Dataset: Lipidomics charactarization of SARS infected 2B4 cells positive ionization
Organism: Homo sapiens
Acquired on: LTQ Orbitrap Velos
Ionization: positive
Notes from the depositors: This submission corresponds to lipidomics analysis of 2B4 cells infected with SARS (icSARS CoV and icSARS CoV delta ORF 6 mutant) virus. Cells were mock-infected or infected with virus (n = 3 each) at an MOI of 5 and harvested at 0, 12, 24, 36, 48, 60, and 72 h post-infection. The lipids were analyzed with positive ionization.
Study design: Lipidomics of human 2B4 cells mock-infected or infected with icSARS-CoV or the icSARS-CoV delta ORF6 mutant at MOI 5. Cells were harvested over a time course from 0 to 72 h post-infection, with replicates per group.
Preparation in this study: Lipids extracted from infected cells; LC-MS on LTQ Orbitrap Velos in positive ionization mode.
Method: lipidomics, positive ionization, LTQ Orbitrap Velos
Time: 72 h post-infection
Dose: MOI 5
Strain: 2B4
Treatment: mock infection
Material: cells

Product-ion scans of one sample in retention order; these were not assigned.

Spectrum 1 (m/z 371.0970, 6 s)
data = [(91.057, 17), (149.044, 7), (200.862, 6), (256.925, 10), (266.996, 7), (268.976, 7), (274.934, 7), (285.007, 100), (299.059, 8), (355.066, 8)]

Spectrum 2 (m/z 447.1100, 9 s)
data = [(107.966, 21), (149.044, 34), (158.963, 15), (164.919, 15), (261.071, 23), (326.982, 11), (343.013, 54), (359.028, 12), (360.025, 18), (361.023, 100)]

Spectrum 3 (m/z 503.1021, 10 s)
data = [(149.044, 100), (167.055, 34), (281.049, 65), (299.060, 92), (339.289, 25), (344.974, 55), (359.025, 23), (362.274, 24), (415.032, 25), (486.106, 36)]

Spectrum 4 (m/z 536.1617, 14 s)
data = [(149.044, 45), (167.054, 14), (221.083, 10), (223.062, 9), (281.049, 65), (299.060, 100), (341.015, 8), (344.974, 24), (359.026, 14), (415.033, 34)]

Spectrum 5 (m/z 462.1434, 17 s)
data = [(267.246, 3), (345.147, 4), (402.159, 4), (417.965, 6), (429.096, 5), (443.373, 6), (444.210, 26), (445.084, 100), (453.361, 5)]

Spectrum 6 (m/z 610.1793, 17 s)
data = [(149.044, 13), (221.082, 25), (239.093, 14), (281.049, 14), (285.007, 33), (299.059, 21), (355.067, 100), (400.981, 9), (415.033, 8), (418.992, 7)]

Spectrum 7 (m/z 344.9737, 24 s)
data = [(185.008, 6), (199.000, 6), (213.020, 11), (299.095, 7), (301.113, 6), (309.098, 6), (317.079, 6), (326.140, 13), (327.116, 100), (328.119, 8)]

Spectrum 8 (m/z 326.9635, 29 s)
data = [(133.001, 14), (177.081, 9), (251.012, 60), (253.154, 8), (267.131, 7), (269.058, 9), (280.188, 8), (308.158, 75), (309.143, 100), (310.108, 9)]

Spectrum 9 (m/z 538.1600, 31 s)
data = [(494.208, 9), (502.276, 9), (503.226, 13), (505.094, 24), (519.330, 41), (520.291, 100), (521.184, 94), (526.617, 18), (528.606, 19), (529.493, 28)]

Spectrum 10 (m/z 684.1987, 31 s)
data = [(149.044, 17), (221.082, 25), (225.041, 20), (239.093, 14), (285.006, 16), (299.060, 14), (341.015, 45), (355.067, 57), (359.026, 100), (429.086, 24)]

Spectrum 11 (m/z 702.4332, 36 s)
data = [(517.271, 10), (642.300, 11), (658.278, 23), (666.419, 13), (667.404, 19), (672.059, 15), (684.392, 100), (685.468, 91), (690.741, 11), (694.043, 97)]

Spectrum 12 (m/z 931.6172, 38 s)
data = [(892.092, 10), (895.583, 11), (912.008, 10), (913.345, 44), (914.189, 100), (916.200, 16), (918.369, 15), (919.066, 12), (920.428, 11), (921.958, 23)]
